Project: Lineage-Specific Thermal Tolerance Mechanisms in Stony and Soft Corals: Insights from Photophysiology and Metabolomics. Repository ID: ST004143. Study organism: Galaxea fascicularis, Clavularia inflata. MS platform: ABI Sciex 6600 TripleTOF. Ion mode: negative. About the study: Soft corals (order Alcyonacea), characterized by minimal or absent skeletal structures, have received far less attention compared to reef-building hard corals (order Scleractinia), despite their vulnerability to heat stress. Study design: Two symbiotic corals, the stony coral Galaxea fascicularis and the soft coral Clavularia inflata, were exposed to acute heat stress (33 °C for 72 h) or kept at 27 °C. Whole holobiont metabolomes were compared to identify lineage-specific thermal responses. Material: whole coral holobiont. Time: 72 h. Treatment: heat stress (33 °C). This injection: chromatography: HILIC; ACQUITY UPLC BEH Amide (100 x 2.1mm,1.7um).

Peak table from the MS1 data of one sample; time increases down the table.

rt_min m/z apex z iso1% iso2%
0.36 441.005 7.2e6 1 24 42
0.36 270.070 6.8e6 2 18 -
0.36 439.008 6.3e6 - - -
0.36 271.068 6.0e6 - - -
0.36 710.862 4.7e6 1 24 -
0.36 303.063 4.4e6 - - -
0.36 507.167 4.2e6 - - -
0.36 633.156 3.4e6 - - -
0.36 148.953 3.4e6 - - -
0.36 716.855 2.4e6 - - -
0.36 676.883 2.2e6 - - -
0.36 487.206 2.1e6 - - -
0.36 221.057 2.1e6 - - -
0.36 708.866 2.0e6 - - -
0.36 301.568 1.8e6 - - -
0.36 266.097 1.6e6 - - -
0.36 649.672 1.5e6 - - -
0.36 861.516 1.4e6 - - -
0.37 469.019 8.4e6 - - -
0.37 284.085 5.2e6 - - -
0.37 280.895 4.0e6 - - -
0.37 248.973 3.8e6 - - -
0.37 629.410 3.4e6 - - -
0.37 456.999 2.3e6 - - -
0.39 121.030 6.1e6 - - -
0.40 471.210 7.4e6 - - -
0.40 319.158 5.9e6 - - -
0.40 607.333 5.5e6 - - -
0.40 449.331 4.7e6 - - -
0.40 203.012 4.2e6 - - -
0.40 396.149 2.7e6 - - -
0.41 561.420 8.9e6 1 51 -
0.41 367.195 8.5e6 - - -
0.41 381.232 8.4e6 - - -
0.41 307.065 8.4e6 - - -
0.41 547.404 6.4e6 - - -
0.41 380.154 5.3e6 - - -
0.41 533.389 3.2e6 - - -
0.41 167.036 1.5e6 - - -
0.41 134.895 1.2e6 - - -
